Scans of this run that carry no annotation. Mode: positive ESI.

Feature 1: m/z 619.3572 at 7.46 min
148.0750	15
202.0869	62
203.0896	5
313.1572	10
315.1733	100
316.1782	20
317.1769	5
325.1595	7
327.1729	30
393.9786	6
477.9932	6
540.0165	14
617.3851	5
619.3550	15

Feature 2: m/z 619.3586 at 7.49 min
148.0757	15
180.1069	6
202.0876	68
203.0893	14
313.1546	4
315.1732	100
316.1765	16
317.1825	5
325.1624	5
327.1728	28
328.1776	11
540.0188	4
617.3356	4
619.3602	26

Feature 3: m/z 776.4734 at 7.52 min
180.1048	100
181.1059	19
192.1094	6
194.1213	5
225.8441	4
305.1887	17
306.1957	9
337.2634	4
359.2009	18
360.2106	8
361.2013	5
484.2888	62
485.2949	28
486.2937	6

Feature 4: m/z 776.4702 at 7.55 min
155.0704	4
180.1048	100
181.1068	13
181.1344	5
284.1700	5
302.2299	4
303.1755	4
304.1759	6
305.1920	6
359.2013	24
360.2070	4
413.2701	7
484.2867	63
485.2903	31

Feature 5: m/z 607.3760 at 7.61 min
68.0112	11
119.1198	10
171.1358	14
183.0803	10
251.1329	10
293.3411	10
308.1282	17
320.1664	10
345.1909	10
476.3466	12
480.1371	14
480.7013	11
515.3976	10
607.3768	100

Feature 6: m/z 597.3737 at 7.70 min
166.0903	5
180.0500	3
180.1054	100
181.1059	15
303.1743	3
305.1877	6
306.2063	3
345.1845	11
346.1904	3
371.1577	3
383.2253	3
470.2724	13
471.2712	4
595.3624	10

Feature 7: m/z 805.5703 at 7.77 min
155.0750	3
202.0951	2
355.2673	2
411.2630	4
412.2024	3
413.2742	100
414.2804	19
415.2888	21
416.2900	4
431.2884	6
432.2854	3
505.2720	2

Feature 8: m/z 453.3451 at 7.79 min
121.1036	23
145.1017	31
159.1167	31
161.1324	36
175.1512	24
187.1532	22
189.1711	23
201.1674	29
211.1531	26
215.1863	51
229.2016	26
275.1329	23
407.3557	23
413.2746	100

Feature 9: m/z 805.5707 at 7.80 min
168.1081	3
175.0400	2
215.1365	2
405.6631	2
411.2617	11
412.2571	3
413.2732	100
414.2772	30
415.2859	17
416.2946	4
431.2860	5
472.3143	2

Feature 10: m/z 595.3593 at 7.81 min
166.0946	21
167.0915	25
168.1050	21
180.1064	100
289.0604	19
303.1766	44
306.1922	20
344.1841	28
345.1835	74
346.1867	34
470.2733	86
471.2774	50
593.3397	21
595.3584	66

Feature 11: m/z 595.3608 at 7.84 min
126.0911	19
168.1034	20
180.1052	73
218.1500	14
303.1669	15
309.2718	15
344.1677	23
345.1836	64
346.1889	25
355.2633	15
470.2765	63
471.2722	19
566.6377	14
595.3573	100

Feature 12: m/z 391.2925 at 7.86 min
133.1033	13
145.1037	73
147.1194	20
149.1351	24
159.1190	16
199.1512	26
201.1670	20
213.1676	20
215.1829	22
227.1826	14
309.2636	100
310.2665	22
337.2578	20
355.2699	48

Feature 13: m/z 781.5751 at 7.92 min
145.1037	7
215.1837	6
245.1579	5
309.2629	67
310.2672	16
319.2454	5
337.2587	18
338.2612	7
355.2699	84
356.2737	27
373.2816	100
374.2842	24
391.2921	44
392.2950	13

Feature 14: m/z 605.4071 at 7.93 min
215.1855	34
309.2643	50
355.2692	50
373.2864	29
392.2566	58
392.7591	57
401.2591	100
401.7621	99
410.2674	91
410.7708	40
413.2775	29
418.2611	28
445.2342	33
447.2509	33

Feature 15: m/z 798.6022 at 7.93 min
309.2623	16
337.2592	9
355.2708	33
356.2704	11
371.2660	8
373.2804	67
374.2838	17
391.2904	100
392.2948	25
409.2505	8
410.2662	10
411.2577	35
413.2735	99
414.2761	8

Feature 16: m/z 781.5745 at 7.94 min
145.1027	6
309.2631	51
310.2684	14
319.2465	5
327.2725	10
337.2590	19
338.2606	7
355.2694	75
356.2726	25
373.2809	100
374.2817	28
375.2859	5
391.2903	45
392.2971	12

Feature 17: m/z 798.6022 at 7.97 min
309.2639	5
337.2547	4
355.2703	25
371.2627	11
373.2792	44
374.2842	11
389.2740	8
391.2914	36
392.2924	15
406.2988	5
411.2577	100
412.2628	18
413.2739	97
414.2749	15

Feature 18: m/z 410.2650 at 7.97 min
133.1035	29
135.1165	24
145.1029	28
146.1025	32
173.1377	21
199.1544	30
201.1772	22
215.1838	43
309.2643	79
310.2647	23
338.2663	33
355.2684	100
356.2704	28
373.2831	24

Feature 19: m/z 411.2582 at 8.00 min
133.1063	3
145.1059	3
147.1194	5
159.1207	3
199.1520	4
215.1802	3
217.1675	2
309.2645	3
310.2612	3
328.2787	2
337.2584	3
355.2681	5
356.2753	3
411.2581	100

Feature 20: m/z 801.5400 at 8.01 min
391.2914	3
411.2580	100
412.2612	35
413.2733	76
414.2759	16
429.2703	3
431.2833	2

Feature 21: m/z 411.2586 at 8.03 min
109.1040	3
119.0902	3
147.1170	3
159.1191	3
169.0978	3
180.1062	3
209.1321	3
213.1585	3
310.2689	2
350.1191	3
355.2690	3
374.2819	3
388.7047	2
411.2578	100

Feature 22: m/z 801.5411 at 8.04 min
373.2799	2
391.2871	2
411.2580	100
412.2628	23
413.2742	82
414.2773	24
415.2802	4
429.2646	3
431.2849	2

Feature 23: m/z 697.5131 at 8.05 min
307.2300	39
308.2335	5
411.2577	77
412.2621	20
413.2742	100
414.2772	26
415.2837	3
431.2857	3

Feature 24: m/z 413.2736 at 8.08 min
107.0865	10
117.0704	4
119.0873	31
122.0842	4
135.0827	10
135.1275	4
138.0336	4
147.1207	3
161.1382	6
271.2021	4
336.2553	4
393.2560	4
411.2571	72
413.2736	100

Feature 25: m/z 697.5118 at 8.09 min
307.2301	49
308.2342	13
356.2735	2
411.2592	70
411.3161	6
412.2595	31
413.2737	100
414.2763	39
415.2805	7
431.2767	6
537.0723	2

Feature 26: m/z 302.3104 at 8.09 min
135.1233	9
149.1432	10
171.1178	9
180.1058	17
192.1848	8
208.0669	8
218.1176	10
227.1085	8
235.0990	8
254.1567	8
257.2271	9
284.3010	13
298.0685	9
302.3101	100

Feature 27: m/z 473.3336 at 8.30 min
119.0852	16
147.1139	18
149.1341	19
159.1237	18
161.1350	16
165.0932	32
173.1360	17
175.1561	17
177.1653	100
187.1495	20
219.1434	22
233.1580	46
234.1618	21
409.3134	15

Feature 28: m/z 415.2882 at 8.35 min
107.0883	25
119.0867	48
161.1330	16
201.1740	18
203.1826	17
223.1712	15
251.1801	15
253.1563	17
269.1884	17
357.2826	20
381.3232	15
397.3491	22
413.2738	27
415.2913	100

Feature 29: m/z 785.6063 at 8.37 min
161.1361	2
175.1504	2
195.1417	3
215.1823	5
221.1570	3
243.2151	3
247.1725	3
321.2623	4
339.2740	10
340.2766	3
357.2857	100
358.2881	31
359.2896	5
375.2954	4

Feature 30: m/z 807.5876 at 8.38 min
357.2854	6
413.2739	9
414.2730	4
415.2899	100
416.2924	30
417.2958	6
433.3006	13
434.3008	4

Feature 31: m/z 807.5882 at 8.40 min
357.2867	5
358.2898	3
413.2744	11
414.2757	4
415.2895	100
416.2916	29
417.2938	5
433.2995	14
434.3031	4

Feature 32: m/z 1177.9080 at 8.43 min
189.1654	3
215.1855	3
243.2145	3
321.2613	3
339.2736	7
357.2857	100
358.2887	31
359.2926	6
375.2959	25
376.3018	6
393.3056	3
767.6014	4
785.6018	10
786.6104	8

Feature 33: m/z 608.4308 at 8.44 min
221.1564	18
357.2850	100
357.3493	16
358.2870	50
410.2607	18
411.7793	16
429.2396	42
429.2956	20
431.2485	22
432.2591	18
447.2462	40
449.2613	28
465.2636	18
467.2727	35

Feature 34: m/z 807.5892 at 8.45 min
357.2850	6
358.2891	3
413.2745	100
414.2782	32
415.2898	99
416.2922	29
417.2984	4
433.3006	15
434.3030	3
449.2697	2

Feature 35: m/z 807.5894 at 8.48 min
357.2838	4
359.2950	2
413.2737	88
414.2770	24
415.2897	100
416.2923	26
417.2968	6
433.2986	16
434.3003	6

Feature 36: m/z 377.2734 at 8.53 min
95.0886	26
107.0881	37
121.1015	45
133.1026	34
147.1189	39
161.1349	46
163.1521	33
175.1530	28
215.1841	40
243.2170	25
247.1731	28
261.1900	26
357.2860	100
377.2720	63

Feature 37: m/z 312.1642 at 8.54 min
115.0583	9
131.0500	20
131.9965	10
135.0444	11
141.0727	56
161.0698	11
169.0679	100
173.0601	12
185.0924	12
197.0675	32
199.0807	29
227.0723	33
229.1162	10
229.1603	12

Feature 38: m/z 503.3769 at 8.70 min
114.0631	16
184.2222	21
189.0493	16
199.1682	34
220.1506	19
273.1543	16
368.1763	16
384.2909	25
432.7395	18
433.1779	18
449.2726	25
460.1754	22
501.3626	35
503.3831	100

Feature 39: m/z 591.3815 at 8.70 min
114.8798	8
149.1382	8
165.0201	7
188.0978	8
189.0204	8
199.1354	7
199.1684	19
307.1586	7
313.2115	10
395.2130	7
444.1562	7
527.3360	8
532.3515	7
591.3820	100

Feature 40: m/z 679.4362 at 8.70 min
124.0798	9
199.1713	16
200.1840	5
233.0337	6
339.1442	5
373.2780	6
375.2498	5
458.4287	5
468.8851	5
500.3658	5
501.2733	6
619.2475	5
677.2784	7
679.4374	100

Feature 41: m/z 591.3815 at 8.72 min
166.0877	7
199.1716	14
214.0120	7
290.1440	7
303.2019	8
309.1789	6
313.1620	9
333.1930	7
353.1737	9
355.1425	10
373.1742	7
529.1633	6
571.3051	6
591.3806	100

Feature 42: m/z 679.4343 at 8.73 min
126.0917	4
179.1423	6
199.1756	7
212.0826	4
275.1158	4
339.2466	6
355.1949	5
435.3027	4
487.3478	5
510.2700	4
521.0100	5
598.1648	4
677.3350	5
679.4343	100

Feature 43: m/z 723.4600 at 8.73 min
126.0917	17
177.1118	13
190.1370	10
199.1694	34
199.1999	11
205.1578	11
266.1722	10
276.1817	11
277.2249	11
320.0840	11
437.1981	18
502.5066	12
562.0701	11
723.4609	100

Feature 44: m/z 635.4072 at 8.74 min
137.0265	6
137.1335	6
199.1724	7
221.1458	6
246.1648	8
307.2247	6
319.1569	6
331.0809	6
335.0897	5
349.2414	6
374.2007	8
409.3985	6
463.2643	7
635.4078	100

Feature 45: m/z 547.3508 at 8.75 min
95.0860	34
142.0820	32
189.0451	37
199.1705	100
257.1615	40
278.1644	31
312.2100	34
324.2231	28
349.1708	29
363.7693	29
375.2011	39
425.1115	29
443.7210	29
545.3514	37

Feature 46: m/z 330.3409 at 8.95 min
106.0859	21
107.0861	26
119.9708	16
152.9408	14
161.1304	14
184.1178	18
201.0857	17
228.1064	15
235.1551	15
285.1881	17
299.1345	15
309.1806	16
312.3252	35
330.3375	100

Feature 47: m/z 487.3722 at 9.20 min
127.0150	7
145.0996	9
147.1537	9
149.0953	9
165.0945	7
187.1493	8
201.1741	9
221.1544	7
254.2051	7
295.1523	8
356.9848	7
395.3356	9
485.3210	8
487.3738	100

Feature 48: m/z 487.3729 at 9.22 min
129.0707	7
138.9617	7
168.1003	9
187.1519	7
196.8268	7
219.1680	10
245.1505	11
259.1794	8
284.0908	7
298.0654	8
335.1808	10
468.1313	8
485.3559	14
487.3714	100

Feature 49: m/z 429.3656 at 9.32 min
107.0882	17
109.0991	16
116.0346	19
119.0842	23
137.0556	22
145.0609	16
149.0942	100
165.0849	22
189.1266	22
191.1015	25
203.1405	15
221.1255	15
269.1936	15
427.2770	23

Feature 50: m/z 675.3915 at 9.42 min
95.0832	6
133.0822	11
177.1032	15
221.1389	6
227.1900	100
227.2329	5
228.1922	10
287.1337	5
333.1711	11
341.2584	5
518.3162	5
551.2520	5
671.1135	5
673.3606	6

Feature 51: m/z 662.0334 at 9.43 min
124.0794	8
133.0797	15
166.0805	8
177.1043	13
188.0952	8
210.1097	7
221.1303	8
227.1906	100
228.1914	18
272.1606	7
331.1553	7
333.1716	9
341.2465	9
662.0263	18

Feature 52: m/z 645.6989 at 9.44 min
124.0756	8
131.0661	6
133.0792	14
144.0690	10
166.0835	6
177.1021	11
183.1673	7
188.0941	9
210.1101	6
227.1898	100
228.1940	16
243.1314	6
271.1400	6
333.1711	11

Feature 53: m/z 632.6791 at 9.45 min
124.0728	9
133.0770	7
144.0692	7
166.0852	10
177.1010	8
227.1884	100
228.1927	19
233.0509	6
333.1716	5
377.1978	9
507.2555	5
563.9493	7
630.6844	5
632.6736	18

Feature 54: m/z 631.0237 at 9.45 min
121.0943	6
133.0794	12
163.1383	7
166.0842	7
168.0956	6
177.1040	20
188.0954	10
221.1280	7
227.1892	100
228.1910	26
265.1575	6
303.1161	6
333.1702	10
428.2361	6

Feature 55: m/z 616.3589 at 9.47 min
102.0618	7
109.0969	5
131.0694	4
133.0799	14
144.0732	14
177.1066	14
227.1927	100
228.1958	16
229.1977	6
333.1787	8
343.2120	6
359.2589	5
377.2023	6
613.3209	5

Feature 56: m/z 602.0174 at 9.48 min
102.0640	8
124.0791	6
133.0817	16
144.0734	10
152.0583	5
166.0826	7
177.1079	6
183.1717	6
227.1927	100
228.1950	14
229.1985	5
262.1115	5
287.1300	5
333.1796	10

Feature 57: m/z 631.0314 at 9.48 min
127.0718	6
133.0800	14
144.0708	15
155.0594	6
166.0850	6
173.0564	7
177.1056	11
184.1414	6
227.1925	100
228.1962	21
229.1954	6
277.0840	8
309.1724	7
379.2050	6

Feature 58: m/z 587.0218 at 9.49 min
102.0636	6
133.0833	18
144.0756	11
146.0915	7
177.1108	13
188.1004	7
207.0476	6
221.1417	6
227.1980	100
228.2001	32
240.1146	7
271.2225	7
299.1390	6
375.1983	7

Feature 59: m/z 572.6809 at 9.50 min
102.0682	6
133.0850	10
152.0616	5
166.0913	5
177.1100	11
196.0840	5
227.1981	100
228.2006	17
228.2330	5
321.2758	5
332.1765	5
333.1872	6
377.2121	6
437.2323	6

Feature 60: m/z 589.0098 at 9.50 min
133.0836	17
144.0779	11
177.1106	23
180.1009	14
196.0848	11
227.1980	100
228.2016	39
229.2000	11
299.1361	28
322.2726	11
333.1848	13
421.2305	14
586.6591	12
589.0123	22

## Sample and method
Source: Homo sapiens
Instrument: maXis
Study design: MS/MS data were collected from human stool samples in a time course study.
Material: stool
Method: maXis instrument, MS/MS
Study: Human Stool Study from Human Stool
